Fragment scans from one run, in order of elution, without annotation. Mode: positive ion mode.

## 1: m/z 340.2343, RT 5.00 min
321.106, 0.205
285.165, 0.197
282.212, 0.213
266.150, 0.205
265.142, 0.213
256.138, 0.236
252.141, 0.276
251.134, 0.157
242.115, 0.165
238.127, 0.260
225.107, 0.370
214.092, 0.354
210.087, 0.425
209.088, 0.252
200.099, 0.165
199.101, 0.504
198.095, 0.890
196.082, 1.000
193.101, 0.157
188.068, 0.157
186.059, 0.653
185.084, 0.409
184.077, 0.291
183.070, 0.276
176.075, 0.221
175.066, 0.260
173.081, 0.236
172.077, 0.181
171.083, 0.276
163.067, 0.260
160.074, 0.370
159.067, 0.898
158.060, 0.252
146.060, 0.236
131.067, 0.213
97.107, 0.228

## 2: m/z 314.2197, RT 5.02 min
314.215, 1.000
312.231, 0.196
296.203, 0.016
245.102, 0.015
212.111, 0.031
202.087, 0.054
199.095, 0.034
198.092, 0.088
189.077, 0.063
188.072, 0.193
186.081, 0.085
185.085, 0.031
184.077, 0.114
183.068, 0.034
177.077, 0.016
176.070, 0.079
175.064, 0.480
174.057, 0.113
173.082, 0.033
172.077, 0.181
162.056, 0.052
161.049, 0.015
160.072, 0.033
159.069, 0.355
158.062, 0.027
147.068, 0.041
146.062, 0.142
130.064, 0.016

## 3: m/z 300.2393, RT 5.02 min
300.235, 1.000
298.219, 0.688
186.090, 0.043
185.084, 0.121
184.078, 0.188
173.082, 0.027
172.078, 0.138
168.083, 0.025
160.072, 0.024
159.070, 0.228

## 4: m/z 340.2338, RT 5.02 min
340.230, 1.000
322.261, 0.049
315.149, 0.056
302.214, 0.045
298.216, 0.058
266.153, 0.047
261.151, 0.059
254.143, 0.049
252.137, 0.108
239.119, 0.072
238.124, 0.180
228.101, 0.056
224.107, 0.079
223.094, 0.052
215.084, 0.054
214.094, 0.139
208.075, 0.068
199.096, 0.043
198.092, 0.168
197.084, 0.050
196.077, 0.114
187.064, 0.068
186.056, 0.108
185.087, 0.076
184.074, 0.393
183.069, 0.119
176.068, 0.110
172.079, 0.090
159.068, 0.232
158.060, 0.081
155.061, 0.063
153.130, 0.045
146.064, 0.068
145.060, 0.099
130.075, 0.059
112.125, 0.076

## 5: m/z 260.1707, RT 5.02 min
260.167, 1.000
258.295, 0.048
215.112, 0.044
188.074, 0.094
186.050, 0.098
176.071, 0.052
175.063, 0.475
174.055, 0.100
159.063, 0.080
148.838, 0.036
148.077, 0.044
147.070, 0.130
146.056, 0.043

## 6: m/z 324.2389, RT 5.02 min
266.160, 0.106
263.112, 0.137
252.110, 0.072
240.145, 0.089
238.135, 0.075
224.109, 0.075
213.107, 0.065
212.107, 0.079
211.092, 0.096
210.098, 0.072
203.094, 0.079
203.021, 0.079
199.098, 0.288
198.093, 0.890
196.079, 0.079
190.035, 0.188
186.094, 0.188
185.087, 0.315
184.079, 0.833
183.066, 0.164
178.030, 0.325
173.084, 0.158
172.077, 1.000
171.100, 0.120
171.032, 0.127
170.059, 0.175
160.077, 0.685
159.070, 0.168
158.068, 0.096
146.045, 0.106
132.046, 0.130
120.049, 0.223

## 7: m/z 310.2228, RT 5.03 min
256.175, 0.036
252.104, 0.037
228.140, 0.067
227.098, 0.055
226.085, 0.123
224.108, 0.047
214.102, 0.067
212.099, 0.055
211.092, 0.038
210.094, 0.166
200.102, 0.135
198.090, 0.085
197.089, 0.072
196.074, 0.095
188.073, 0.265
187.058, 0.043
186.084, 0.085
185.080, 0.162
184.074, 0.165
183.068, 0.076
177.045, 0.068
176.068, 0.051
175.060, 0.235
174.055, 0.182
173.082, 0.133
172.077, 0.738
170.066, 0.036
168.086, 0.049
160.077, 0.159
159.070, 1.000
158.060, 0.052
154.074, 0.036
147.074, 0.042
146.060, 0.138
144.048, 0.041
96.093, 0.041

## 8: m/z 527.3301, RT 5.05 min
439.250, 0.046
427.256, 0.054
426.216, 0.052
423.261, 0.050
415.257, 0.067
397.223, 0.069
395.244, 0.042
391.149, 0.040
383.277, 0.032
382.260, 0.131
381.262, 0.879
380.246, 0.044
379.289, 0.069
373.157, 0.083
359.224, 0.054
358.189, 0.101
357.189, 1.000
355.048, 0.050
305.124, 0.062
301.240, 0.048
300.224, 0.061
287.116, 0.073
281.249, 0.079
281.142, 0.040
270.116, 0.046
268.160, 0.069
245.099, 0.107
245.029, 0.056
213.107, 0.048
211.231, 0.044
211.131, 0.762
187.060, 0.091
183.101, 0.042
170.059, 0.061
169.050, 0.067

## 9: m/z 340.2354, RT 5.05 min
270.189, 0.130
266.150, 0.130
253.144, 0.130
238.119, 0.246
228.139, 0.246
226.122, 0.140
222.105, 0.237
215.093, 0.232
214.128, 0.184
210.096, 0.333
201.077, 0.150
200.065, 0.159
199.100, 0.314
198.094, 0.300
197.083, 0.232
196.078, 0.522
186.060, 0.565
185.081, 0.145
184.076, 1.000
183.078, 0.155
182.101, 0.169
180.086, 0.140
176.066, 0.275
174.055, 0.169
173.081, 0.213
172.075, 0.560
163.060, 0.188
162.053, 0.193
160.074, 0.401
159.068, 0.357
158.061, 0.696
156.078, 0.130
146.060, 0.256
145.052, 0.135
95.083, 0.198
79.054, 0.140

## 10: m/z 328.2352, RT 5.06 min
326.250, 1.000
325.242, 0.055
310.215, 0.033
244.132, 0.058
230.108, 0.036
224.114, 0.042
216.096, 0.036
212.112, 0.067
210.096, 0.032
202.085, 0.034
200.104, 0.059
188.073, 0.099
187.101, 0.044
186.091, 0.078
184.076, 0.067
183.066, 0.031
175.064, 0.094
174.068, 0.063
173.083, 0.086
172.076, 0.699
162.058, 0.105
161.079, 0.034
160.073, 0.044
159.070, 0.273
158.057, 0.054
146.061, 0.070
144.046, 0.046
132.046, 0.036

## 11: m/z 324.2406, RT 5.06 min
301.196, 0.078
279.222, 0.062
238.124, 0.051
230.030, 0.088
229.122, 0.051
225.117, 0.058
224.114, 0.058
213.116, 0.143
212.100, 0.074
210.093, 0.180
207.083, 0.055
200.100, 0.168
199.097, 0.412
198.092, 0.632
196.083, 0.069
191.025, 0.065
187.090, 0.058
186.091, 0.145
185.080, 0.166
184.075, 0.562
183.069, 0.092
182.106, 0.071
180.026, 0.053
178.033, 0.184
174.089, 0.062
173.085, 0.237
172.078, 1.000
171.066, 0.078
168.080, 0.071
160.077, 0.138
159.069, 0.189
155.077, 0.069
146.060, 0.184
129.075, 0.058
127.019, 0.069
118.067, 0.051

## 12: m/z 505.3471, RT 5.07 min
171.139, 0.445
154.130, 0.109
153.128, 1.000
135.118, 0.294
107.086, 0.035
97.065, 0.030
93.069, 0.056

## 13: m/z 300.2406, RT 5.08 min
298.220, 1.000
186.090, 0.067
185.085, 0.193
184.078, 0.431
173.083, 0.062
172.078, 0.265
168.082, 0.040
160.074, 0.047
159.070, 0.429

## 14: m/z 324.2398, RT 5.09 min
296.212, 0.047
256.169, 0.111
254.163, 0.124
233.037, 0.043
230.031, 0.067
226.113, 0.065
224.111, 0.077
214.122, 0.106
213.114, 0.043
212.104, 0.057
210.091, 0.219
201.119, 0.043
200.102, 0.116
199.101, 0.295
198.094, 0.941
196.077, 0.049
186.091, 0.188
185.082, 0.403
184.078, 0.335
183.068, 0.263
182.096, 0.090
180.081, 0.054
178.031, 0.533
173.081, 0.182
172.078, 1.000
168.088, 0.057
160.076, 0.075
159.071, 0.659
150.038, 0.231
148.108, 0.054
147.117, 0.054
147.032, 0.057
146.060, 0.267
120.049, 0.090
95.083, 0.043
91.056, 0.051

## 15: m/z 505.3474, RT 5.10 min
172.142, 0.062
171.140, 0.523
154.132, 0.106
153.129, 1.000
136.126, 0.042
135.117, 0.286
111.119, 0.055
109.103, 0.049
107.087, 0.031
97.067, 0.066
93.070, 0.032
83.090, 0.035

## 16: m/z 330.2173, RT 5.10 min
330.214, 0.151
328.235, 1.000
327.254, 0.613
326.255, 0.070
312.213, 0.054
311.201, 0.072
310.212, 0.088
270.158, 0.054
255.160, 0.061
248.223, 0.056
240.135, 0.063
230.108, 0.124
218.095, 0.090
216.113, 0.090
210.093, 0.088
202.086, 0.225
199.095, 0.072
198.093, 0.065
188.068, 0.200
186.091, 0.124
184.075, 0.121
183.066, 0.054
176.066, 0.236
175.064, 0.542
174.068, 0.063
173.082, 0.303
172.074, 0.414
171.066, 0.058
162.059, 0.054
160.076, 0.085
159.068, 0.328
158.061, 0.272
153.122, 0.067
107.087, 0.061
103.056, 0.067
101.998, 0.097

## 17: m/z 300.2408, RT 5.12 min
298.218, 0.716
214.125, 0.046
198.095, 0.031
186.089, 0.102
185.085, 0.115
184.076, 0.313
173.084, 0.152
172.078, 0.498
168.082, 0.033
160.074, 0.074
159.070, 1.000

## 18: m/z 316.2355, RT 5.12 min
314.215, 0.962
299.223, 0.047
298.220, 0.073
296.206, 0.031
270.189, 0.072
245.108, 0.032
228.136, 0.054
214.125, 0.118
201.074, 0.038
200.107, 0.065
199.095, 0.037
198.097, 0.034
189.079, 0.120
188.073, 0.167
187.088, 0.049
186.091, 0.336
185.088, 0.050
184.082, 0.048
176.071, 0.137
175.064, 0.483
174.058, 0.082
173.090, 0.044
172.078, 0.414
170.100, 0.048
163.058, 0.068
162.057, 0.217
160.072, 0.144
159.069, 1.000
158.059, 0.128
156.079, 0.036
147.067, 0.076
146.061, 0.113
144.045, 0.051

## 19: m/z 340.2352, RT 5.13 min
337.343, 0.111
324.230, 0.126
322.215, 0.134
312.219, 0.138
269.132, 0.126
252.140, 0.149
238.140, 0.160
228.137, 0.130
227.130, 0.108
223.094, 0.212
222.086, 0.138
216.104, 0.193
214.087, 0.160
213.107, 0.111
211.102, 0.182
210.089, 0.156
200.102, 0.171
199.101, 0.123
198.093, 0.665
196.077, 0.387
188.073, 0.212
186.076, 0.119
184.074, 0.747
183.073, 0.208
175.066, 0.401
174.060, 0.126
173.065, 0.130
172.074, 0.346
171.141, 0.126
168.076, 0.104
162.062, 0.182
159.068, 1.000
158.061, 0.346
145.048, 0.138
128.049, 0.104
91.891, 0.138

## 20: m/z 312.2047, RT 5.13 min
240.105, 0.059
227.092, 0.125
226.078, 0.070
225.094, 0.055
215.100, 0.066
214.081, 0.072
212.084, 0.107
210.094, 0.085
209.088, 0.066
202.085, 0.063
200.077, 0.156
199.068, 0.081
196.080, 0.098
192.057, 0.061
189.077, 0.140
188.074, 1.000
186.057, 0.204
185.090, 0.079
184.071, 0.197
180.086, 0.066
176.072, 0.219
175.063, 0.989
174.062, 0.169
172.076, 0.208
170.098, 0.092
162.064, 0.088
159.068, 0.090
158.060, 0.057
147.066, 0.250
146.062, 0.282
139.051, 0.053
132.083, 0.055
116.060, 0.061
111.007, 0.063
95.083, 0.066
86.095, 0.072

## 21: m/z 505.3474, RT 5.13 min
172.144, 0.059
171.140, 0.408
154.131, 0.089
153.130, 1.000
135.118, 0.240
109.102, 0.036

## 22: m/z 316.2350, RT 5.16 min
314.213, 1.000
298.219, 0.083
228.140, 0.041
214.121, 0.042
203.094, 0.042
202.087, 0.032
198.091, 0.038
189.078, 0.061
188.072, 0.160
186.092, 0.215
184.074, 0.039
176.069, 0.085
175.063, 0.292
174.058, 0.060
173.085, 0.047
172.078, 0.214
163.058, 0.078
162.054, 0.251
160.074, 0.074
159.070, 0.896
158.062, 0.089
147.069, 0.053
146.063, 0.089
144.047, 0.031
142.066, 0.034
120.045, 0.039

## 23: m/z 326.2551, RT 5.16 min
324.234, 0.862
212.106, 0.068
210.097, 0.056
199.101, 0.164
198.094, 0.470
186.092, 0.096
185.083, 0.145
184.077, 0.206
183.069, 0.086
174.089, 0.044
173.084, 0.169
172.076, 1.000
160.079, 0.033
159.070, 0.511

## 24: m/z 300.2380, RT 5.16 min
298.727, 0.038
298.219, 1.000
264.126, 0.040
256.159, 0.044
254.132, 0.056
245.099, 0.056
243.167, 0.040
242.118, 0.067
223.104, 0.048
216.104, 0.052
214.126, 0.090
213.154, 0.085
204.168, 0.052
202.059, 0.040
198.111, 0.069
197.081, 0.060
189.083, 0.042
188.067, 0.058
187.099, 0.073
186.056, 0.265
185.088, 0.229
184.077, 0.412
182.102, 0.077
175.062, 0.065
172.076, 0.500
168.087, 0.037
160.071, 0.062
159.070, 0.654
158.068, 0.069
147.063, 0.052
146.060, 0.187
145.053, 0.044
143.079, 0.050
137.014, 0.062
130.062, 0.048
98.976, 0.060

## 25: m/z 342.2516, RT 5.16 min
340.230, 0.691
325.242, 0.112
324.235, 0.247
272.167, 0.046
268.175, 0.069
256.169, 0.049
253.138, 0.049
252.140, 0.063
244.135, 0.049
239.126, 0.055
230.123, 0.089
228.149, 0.059
226.130, 0.049
216.102, 0.085
210.097, 0.090
200.110, 0.108
198.092, 0.198
197.084, 0.063
196.078, 0.095
188.073, 0.122
187.151, 0.072
186.089, 0.146
185.082, 0.142
184.076, 0.339
183.067, 0.180
176.073, 0.109
175.061, 0.123
173.076, 0.141
172.079, 0.353
163.059, 0.054
162.053, 0.148
160.074, 0.191
159.069, 1.000
158.059, 0.189
156.084, 0.048
153.122, 0.051

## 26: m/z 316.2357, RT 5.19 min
314.212, 0.756
298.216, 0.114
228.136, 0.050
214.123, 0.066
202.080, 0.051
200.105, 0.054
190.080, 0.033
189.077, 0.047
188.071, 0.144
186.090, 0.231
184.078, 0.058
176.069, 0.080
175.064, 0.467
174.055, 0.067
173.084, 0.069
172.076, 0.309
171.087, 0.030
170.092, 0.053
162.058, 0.219
160.072, 0.099
159.068, 1.000
158.065, 0.062
146.059, 0.086
120.042, 0.033
105.038, 0.044

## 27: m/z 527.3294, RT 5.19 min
411.204, 0.040
409.177, 0.045
398.125, 0.040
396.068, 0.056
384.171, 0.037
383.270, 0.111
382.262, 0.196
381.262, 1.000
358.195, 0.178
357.190, 0.918
351.143, 0.059
330.157, 0.037
318.131, 0.051
314.221, 0.043
313.131, 0.049
305.124, 0.057
295.098, 0.045
287.116, 0.068
286.177, 0.037
281.088, 0.037
280.053, 0.079
272.178, 0.046
270.191, 0.036
264.105, 0.034
253.137, 0.046
245.029, 0.034
229.151, 0.088
213.172, 0.034
212.130, 0.121
211.131, 0.570
193.162, 0.060
187.062, 0.094
169.043, 0.076
157.011, 0.060
125.008, 0.040
85.028, 0.051

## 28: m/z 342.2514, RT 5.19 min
340.228, 0.965
325.227, 0.095
324.235, 0.335
322.210, 0.078
294.179, 0.068
254.162, 0.093
252.134, 0.081
245.143, 0.081
244.135, 0.074
238.119, 0.155
230.117, 0.055
228.132, 0.060
214.102, 0.092
212.108, 0.068
210.091, 0.062
202.089, 0.090
200.105, 0.236
199.098, 0.059
198.095, 0.533
197.079, 0.079
196.076, 0.100
188.069, 0.220
186.083, 0.153
185.087, 0.063
184.077, 0.538
183.071, 0.100
176.068, 0.141
175.062, 0.179
173.087, 0.122
172.077, 0.557
171.141, 0.055
162.054, 0.133
160.074, 0.144
159.069, 1.000
158.060, 0.165
79.054, 0.063

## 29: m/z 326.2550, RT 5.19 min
324.233, 1.000
256.168, 0.042
225.110, 0.033
212.111, 0.031
200.106, 0.035
199.095, 0.070
198.091, 0.450
196.078, 0.042
186.092, 0.071
185.083, 0.155
184.076, 0.193
183.067, 0.091
175.068, 0.047
173.083, 0.166
172.077, 0.607
168.082, 0.053
160.075, 0.085
159.068, 0.244
145.054, 0.052

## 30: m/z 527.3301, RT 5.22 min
507.220, 0.039
493.305, 0.039
438.222, 0.061
424.277, 0.066
423.190, 0.064
411.217, 0.042
391.174, 0.058
382.266, 0.203
381.262, 1.000
358.188, 0.234
357.192, 0.675
352.255, 0.044
349.158, 0.041
339.183, 0.055
331.143, 0.044
329.162, 0.041
313.111, 0.039
298.150, 0.055
297.248, 0.050
294.179, 0.042
289.009, 0.047
288.110, 0.044
269.038, 0.046
268.160, 0.121
259.074, 0.057
229.141, 0.052
228.129, 0.055
223.074, 0.052
211.132, 0.593
187.063, 0.042
177.019, 0.042
161.135, 0.042
153.127, 0.046
151.808, 0.041
136.120, 0.042
128.084, 0.039

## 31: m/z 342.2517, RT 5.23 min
340.229, 1.000
324.252, 0.138
272.163, 0.112
254.149, 0.105
252.141, 0.138
246.128, 0.078
244.140, 0.165
240.142, 0.132
238.125, 0.107
230.117, 0.107
228.149, 0.094
222.095, 0.118
216.101, 0.076
202.088, 0.130
201.080, 0.138
200.111, 0.306
199.093, 0.116
198.092, 0.322
196.077, 0.179
188.074, 0.136
186.066, 0.192
185.083, 0.132
184.078, 0.500
183.066, 0.080
176.074, 0.096
175.061, 0.370
174.052, 0.127
173.082, 0.074
172.074, 0.482
171.083, 0.078
162.061, 0.181
161.071, 0.085
160.073, 0.290
159.069, 0.866
158.061, 0.266
146.067, 0.141

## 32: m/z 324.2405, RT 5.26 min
226.125, 0.032
224.110, 0.048
210.091, 0.058
200.109, 0.033
199.099, 0.142
198.093, 0.438
186.090, 0.089
185.086, 0.166
184.078, 0.432
183.075, 0.099
173.084, 0.182
172.077, 1.000
170.096, 0.033
161.076, 0.041
160.075, 0.170
159.071, 0.487

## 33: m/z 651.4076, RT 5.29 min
649.446, 0.085
648.342, 0.054
551.515, 0.051
341.417, 0.067
328.192, 0.060
326.254, 0.078
294.135, 0.056
293.122, 0.063
275.111, 0.119
239.089, 0.141
221.089, 0.060
217.070, 0.045
201.082, 0.067
193.065, 0.069
189.153, 0.056
189.074, 0.045
172.135, 0.065
172.076, 0.058
171.138, 1.000
163.067, 0.051
157.067, 0.049
155.140, 0.047
154.135, 0.047
153.130, 0.899
148.069, 0.047
135.114, 0.143
125.137, 0.047
86.030, 0.083

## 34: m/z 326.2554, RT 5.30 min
326.251, 1.000
324.235, 0.258
319.212, 0.022
274.903, 0.038
256.191, 0.025
254.152, 0.040
240.142, 0.051
225.117, 0.030
214.115, 0.038
212.111, 0.052
200.107, 0.046
199.096, 0.057
198.092, 0.134
186.092, 0.073
185.089, 0.027
184.079, 0.047
183.077, 0.036
173.086, 0.119
172.078, 0.669
168.095, 0.022
161.088, 0.021
160.077, 0.080
159.069, 0.207
102.965, 0.023

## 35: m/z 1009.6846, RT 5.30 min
360.280, 0.046
359.280, 0.146
341.270, 0.122
293.124, 0.104
275.114, 0.061
239.095, 0.051
189.149, 0.273
172.143, 0.085
171.139, 1.000
154.131, 0.073
153.129, 0.600
135.117, 0.093

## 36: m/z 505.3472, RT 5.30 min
172.142, 0.040
171.140, 0.573
154.131, 0.075
153.129, 1.000
136.120, 0.045
135.120, 0.346
111.115, 0.053
97.067, 0.043
95.085, 0.040

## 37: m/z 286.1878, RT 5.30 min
284.332, 0.107
268.129, 0.049
250.144, 0.062
242.144, 0.056
227.110, 0.044
215.093, 0.043
214.088, 0.066
211.083, 0.061
202.092, 0.039
202.032, 0.044
201.076, 0.125
200.069, 0.090
192.066, 0.052
189.068, 0.039
188.070, 0.235
187.061, 0.172
186.057, 1.000
185.880, 0.056
184.079, 0.070
176.068, 0.061
175.065, 0.738
174.050, 0.092
173.090, 0.031
172.072, 0.048
162.067, 0.049
157.083, 0.034
148.077, 0.054
146.061, 0.205
145.056, 0.057
142.066, 0.031
134.061, 0.046
132.075, 0.041
97.107, 0.048
95.089, 0.043
85.010, 0.052

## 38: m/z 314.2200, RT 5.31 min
312.212, 0.201
283.133, 0.118
263.115, 0.128
245.112, 0.121
228.101, 0.096
227.100, 0.230
226.087, 0.109
221.108, 0.093
216.104, 0.121
214.085, 0.125
213.079, 0.096
203.094, 0.118
202.087, 0.431
200.071, 0.364
198.084, 0.131
196.079, 0.093
190.081, 0.109
188.072, 0.543
186.062, 0.348
184.154, 0.112
177.069, 0.188
175.063, 1.000
174.053, 0.422
172.080, 0.096
171.095, 0.105
170.097, 0.361
163.051, 0.096
160.061, 0.141
159.067, 0.287
158.051, 0.102
147.070, 0.153
146.144, 0.118
146.055, 0.115
132.904, 0.160
132.046, 0.093
124.987, 0.093

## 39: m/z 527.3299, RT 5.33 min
510.325, 0.048
463.268, 0.046
385.221, 0.043
383.267, 0.060
382.256, 0.261
381.263, 0.777
378.023, 0.037
373.267, 0.049
371.127, 0.034
359.191, 0.043
358.199, 0.138
357.189, 1.000
331.966, 0.044
331.142, 0.048
329.165, 0.063
310.874, 0.061
306.138, 0.046
305.146, 0.032
304.200, 0.041
286.176, 0.049
270.182, 0.041
269.215, 0.041
264.146, 0.063
245.129, 0.049
229.759, 0.044
226.169, 0.041
213.144, 0.051
212.132, 0.213
211.132, 0.711
187.059, 0.182
173.014, 0.046
171.141, 0.053
169.050, 0.121
153.130, 0.034
133.081, 0.055

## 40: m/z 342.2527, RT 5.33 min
340.237, 0.139
326.219, 0.102
325.239, 0.216
324.236, 0.663
296.205, 0.136
254.156, 0.117
244.136, 0.253
240.128, 0.148
238.124, 0.133
228.144, 0.299
226.131, 0.114
217.101, 0.105
216.104, 0.253
211.097, 0.130
202.090, 0.164
200.106, 0.371
200.017, 0.089
199.105, 0.089
198.091, 0.176
197.083, 0.114
188.073, 0.204
186.092, 0.346
184.074, 0.315
176.067, 0.111
175.062, 0.466
173.082, 0.469
172.078, 0.849
171.069, 0.111
170.059, 0.105
162.059, 0.262
161.083, 0.105
159.067, 1.000
158.056, 0.139
154.062, 0.105
145.075, 0.086
67.057, 0.120

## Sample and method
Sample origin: Pseudomonas aeruginosa
MS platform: microTOF LC
Genotype: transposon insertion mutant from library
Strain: PA14
Extract: ethyl acetate/methanol
Title: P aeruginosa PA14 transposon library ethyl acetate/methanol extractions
